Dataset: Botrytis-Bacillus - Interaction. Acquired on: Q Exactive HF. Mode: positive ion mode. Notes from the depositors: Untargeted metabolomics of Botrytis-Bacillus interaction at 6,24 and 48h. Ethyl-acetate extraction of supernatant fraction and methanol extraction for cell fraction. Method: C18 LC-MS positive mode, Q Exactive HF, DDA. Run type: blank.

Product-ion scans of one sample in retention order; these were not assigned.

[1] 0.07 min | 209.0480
peak_mz,Rel. Int.
114.9707,207
143.9648,240
185.9280,242
203.9384,1000
209.0475,262

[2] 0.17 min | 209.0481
peak_mz,Rel. Int.
73.9722,120
114.9717,146
143.9652,161
185.9279,261
203.9380,1000
209.0487,275

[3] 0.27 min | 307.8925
peak_mz,Rel. Int.
57.4628,55
73.3450,53
75.1496,69
84.2245,58
90.9771,1000
98.8985,62
132.5091,63
224.3444,107
224.3652,72
302.9158,119

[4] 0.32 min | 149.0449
peak_mz,Rel. Int.
59.9410,187
60.9481,152
65.0394,297
73.0476,321
73.9694,153
75.0268,179
75.8829,163
91.0579,749
93.0377,157
96.9857,158
97.0080,687
111.0234,1000
111.0441,162
121.0287,788
121.0380,233
125.0025,680
139.0003,163
140.8287,170
149.0448,285

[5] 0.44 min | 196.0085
peak_mz,Rel. Int.
55.9351,111
66.9720,61
69.0680,71
80.9457,131
116.9666,418
130.9819,1000
131.9533,112
144.9608,86
144.9975,619
153.9974,123
156.9973,106
171.0130,524
172.9924,555

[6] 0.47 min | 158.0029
peak_mz,Rel. Int.
72.0814,56
78.9976,73
97.0080,372
106.9923,207
113.0601,40
125.0026,1000

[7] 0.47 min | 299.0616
peak_mz,Rel. Int.
91.0135,43
91.0577,48
224.2382,102
281.0518,46
283.0294,176
285.0277,122
287.3594,45
299.0620,1000

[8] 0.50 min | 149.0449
peak_mz,Rel. Int.
65.0391,196
73.0473,392
75.0267,268
91.0578,1000
93.0368,325
121.0285,461
141.1572,98
149.0443,442

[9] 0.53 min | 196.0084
peak_mz,Rel. Int.
55.9350,81
80.9457,63
116.9665,323
130.9819,1000
131.9530,64
142.9820,43
144.9973,353
153.9975,125
156.9971,110
171.0131,507
172.9922,394

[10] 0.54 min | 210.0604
peak_mz,Rel. Int.
116.9664,116
121.0392,51
130.9819,679
144.9975,1000
167.0709,55
185.0289,761
187.0440,138

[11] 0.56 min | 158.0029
peak_mz,Rel. Int.
72.0815,43
78.9975,67
97.0080,325
106.9922,203
125.0026,1000
134.9726,45

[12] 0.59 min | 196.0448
peak_mz,Rel. Int.
55.9351,74
80.9458,72
116.9664,273
130.9818,1000
142.9819,44
144.9971,253
153.9975,152
156.9976,110
171.0130,518
172.9924,328

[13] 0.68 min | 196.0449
peak_mz,Rel. Int.
55.9349,113
80.9451,49
116.9662,207
130.9819,1000
144.9971,93
153.9980,156
156.9973,97
171.0131,598
172.9920,163
173.0285,53

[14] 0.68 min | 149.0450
peak_mz,Rel. Int.
65.0393,137
73.0474,341
75.0267,225
91.0579,1000
93.0370,372
100.8852,74
115.9699,158
121.0284,352
121.0379,96
133.8668,75
149.0447,578

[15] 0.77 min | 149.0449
peak_mz,Rel. Int.
57.0370,95
65.0392,182
73.0473,632
75.0268,354
91.0110,134
91.0580,1000
93.0368,476
115.9703,312
121.0283,517
149.0445,771

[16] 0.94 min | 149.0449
peak_mz,Rel. Int.
61.9455,88
65.0392,192
68.9639,93
73.0474,458
75.0267,236
91.0578,1000
93.0374,477
94.0360,91
101.0837,92
115.9700,301
116.9665,125
121.0286,445
121.0391,133
121.0658,112
138.9856,174
143.9284,99
149.0445,538

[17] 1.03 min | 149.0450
peak_mz,Rel. Int.
73.0473,368
75.0269,224
79.9494,99
91.0579,1000
93.0374,468
98.0569,91
115.9701,307
116.9667,145
121.0284,321
121.0395,95
138.9856,120
149.0446,532

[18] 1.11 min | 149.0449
peak_mz,Rel. Int.
65.0391,154
73.0473,373
75.0268,282
76.9394,91
79.9494,126
91.0578,1000
93.0373,555
101.1307,92
115.9701,179
116.9664,139
121.0285,389
121.0390,166
149.0445,543

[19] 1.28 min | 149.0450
peak_mz,Rel. Int.
73.0474,373
75.0267,193
76.8791,86
91.0578,1000
93.0371,397
100.1042,70
115.9700,221
116.9661,115
121.0283,314
121.0388,93
138.9866,90
143.9776,101
149.0450,374

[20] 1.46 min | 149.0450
peak_mz,Rel. Int.
59.9501,80
59.9544,77
65.0390,96
73.0474,400
75.0267,300
78.9434,80
91.0579,1000
93.0372,512
115.9696,222
116.9664,184
120.0903,79
121.0288,404
138.9861,103
149.0441,448

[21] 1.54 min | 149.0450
peak_mz,Rel. Int.
65.0391,84
73.0474,300
75.0266,243
79.9496,101
91.0578,1000
93.0372,409
115.9702,288
116.9663,114
121.0294,488
121.0381,117
138.9859,163
149.0442,457

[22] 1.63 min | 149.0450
peak_mz,Rel. Int.
73.0476,488
75.0267,250
91.0578,1000
93.0375,590
115.9702,317
116.9666,202
121.0290,510
121.0385,144
138.9864,157
149.0449,525

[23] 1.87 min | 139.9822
peak_mz,Rel. Int.
80.9455,208
98.9560,56
116.9662,1000
139.9821,499

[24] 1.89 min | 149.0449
peak_mz,Rel. Int.
73.0474,489
75.0267,263
91.0578,1000
93.0374,632
100.9615,107
115.9702,432
116.9661,171
121.0286,467
138.9863,146
149.0448,559

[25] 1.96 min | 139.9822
peak_mz,Rel. Int.
80.9456,212
98.9559,65
116.9661,1000
139.9820,495

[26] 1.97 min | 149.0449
peak_mz,Rel. Int.
65.0392,158
73.0473,354
75.0268,255
91.0579,1000
93.0369,348
99.0727,77
111.0441,97
115.9702,295
116.9669,112
121.0286,304
138.9862,116
143.9773,89
149.0444,445

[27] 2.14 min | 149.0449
peak_mz,Rel. Int.
73.0474,336
75.0267,251
91.0579,1000
93.0371,437
115.9700,95
116.9659,42
121.0285,175
121.0396,44
138.9864,67
149.0449,512

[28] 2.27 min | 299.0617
peak_mz,Rel. Int.
91.0582,71
253.9706,76
283.0306,235
285.0273,159
299.0612,1000

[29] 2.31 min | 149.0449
peak_mz,Rel. Int.
65.0392,108
73.0474,397
75.0265,194
79.9491,81
91.0578,1000
93.0375,495
115.9702,286
121.0285,298
121.0386,84
143.9765,110
149.0439,481

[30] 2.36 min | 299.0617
peak_mz,Rel. Int.
73.0346,51
78.9780,53
181.0243,58
234.1650,59
283.0297,246
284.2964,60
285.0274,100
299.0619,1000

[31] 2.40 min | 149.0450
peak_mz,Rel. Int.
65.0394,107
73.0471,403
75.0268,227
79.9490,96
91.0579,1000
93.0376,484
115.9703,262
116.9661,145
121.0288,390
122.8383,82
138.9859,82
149.0445,416

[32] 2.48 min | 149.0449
peak_mz,Rel. Int.
52.0411,72
67.0144,78
73.0472,341
75.0265,226
79.9496,101
91.0579,1000
93.0372,363
115.9703,158
121.0286,328
138.9863,147
149.0443,567

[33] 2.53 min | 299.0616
peak_mz,Rel. Int.
149.1263,62
175.2173,64
283.0300,180
285.0285,145
299.0612,1000

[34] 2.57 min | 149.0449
peak_mz,Rel. Int.
65.0392,147
73.0475,578
75.0269,313
91.0579,1000
93.0368,472
115.9700,246
116.9664,186
121.0287,391
137.9136,115
138.9857,120
149.0441,651

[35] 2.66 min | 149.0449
peak_mz,Rel. Int.
51.9863,97
65.0392,199
73.0475,498
75.0266,254
91.0580,1000
93.0373,502
115.9702,142
116.9665,149
121.0285,528
121.0656,114
128.0336,120
149.0446,484

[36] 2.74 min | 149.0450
peak_mz,Rel. Int.
57.9639,110
65.0392,166
73.0473,435
75.0268,304
91.0579,1000
93.0374,561
115.9702,379
121.0286,401
121.0392,112
138.9866,130
149.0447,579

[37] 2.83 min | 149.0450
peak_mz,Rel. Int.
70.9269,105
73.0473,357
75.0267,254
79.9491,95
91.0579,1000
93.0374,462
111.9302,88
115.9703,234
116.9658,119
121.0289,533
121.0658,121
132.8482,112
138.9859,123
149.0447,579

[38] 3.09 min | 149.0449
peak_mz,Rel. Int.
65.0392,132
71.8804,102
73.0473,347
75.0267,232
91.0578,1000
93.0372,513
115.9701,193
116.9667,193
121.0286,373
143.9277,118
149.0447,517

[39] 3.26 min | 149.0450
peak_mz,Rel. Int.
65.0391,146
73.0473,427
75.0268,292
91.0580,1000
93.0370,496
99.1265,106
115.0209,111
115.9707,184
121.0288,647
149.0449,638

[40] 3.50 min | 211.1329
peak_mz,Rel. Int.
69.0703,50
70.0657,175
71.0497,140
86.0969,244
95.0859,60
98.0604,62
107.0858,45
111.0364,45
111.0440,163
113.0599,47
123.0806,1000
125.0960,131
151.1116,118
153.0910,710
165.1272,69
183.1484,45
193.1232,51
193.1581,99
211.1304,669

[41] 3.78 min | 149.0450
peak_mz,Rel. Int.
65.0393,140
73.0473,286
75.0267,301
91.0580,1000
93.0375,520
115.9702,136
121.0286,404
149.0448,374

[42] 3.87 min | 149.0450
peak_mz,Rel. Int.
65.0393,182
73.0472,426
75.0266,233
91.0578,1000
93.0374,499
115.9703,181
121.0283,421
138.9872,126
149.0444,496

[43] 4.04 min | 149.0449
peak_mz,Rel. Int.
65.0391,193
73.0473,426
75.0266,316
91.0579,1000
93.0375,506
116.9662,119
121.0286,607
138.9858,98
149.0443,536

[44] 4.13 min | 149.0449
peak_mz,Rel. Int.
65.0391,298
73.0473,399
75.0267,182
91.0578,875
93.0368,388
111.0447,142
115.9700,124
121.0287,1000
121.0388,135
149.0450,389

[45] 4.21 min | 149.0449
peak_mz,Rel. Int.
65.0392,246
65.9168,84
73.0473,322
75.0266,215
91.0577,1000
93.0369,387
107.9063,98
112.9916,93
115.9704,184
121.0284,671
121.0390,201
149.0442,482

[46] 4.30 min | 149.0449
peak_mz,Rel. Int.
57.0064,77
65.0392,169
73.0473,396
75.0267,249
91.0579,1000
93.0367,382
97.9852,93
111.0449,109
115.9699,98
121.0285,556
121.0385,152
149.0453,371

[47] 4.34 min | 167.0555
peak_mz,Rel. Int.
62.0110,435
70.0993,553
107.0855,732
108.1404,539
167.0559,1000

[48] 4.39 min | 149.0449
peak_mz,Rel. Int.
73.0474,331
75.0266,128
79.8984,83
91.0579,1000
93.0372,422
93.0542,88
115.9703,126
121.0285,453
121.0384,131
149.0441,480

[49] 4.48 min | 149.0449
peak_mz,Rel. Int.
56.0880,102
65.0392,233
73.0473,410
75.0266,287
91.0578,1000
93.0373,636
93.9197,121
94.0498,93
111.0443,116
115.9701,118
121.0284,460
149.0448,522

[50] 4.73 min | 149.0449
peak_mz,Rel. Int.
65.0391,182
73.0471,352
75.0269,244
91.0578,1000
92.9948,110
93.0372,561
115.9698,114
121.0284,677
121.0378,173
149.0447,409

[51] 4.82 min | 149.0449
peak_mz,Rel. Int.
65.0391,153
73.0474,433
75.0266,338
84.0520,120
91.0578,1000
93.0369,488
121.0286,720
121.0391,259
149.0451,453
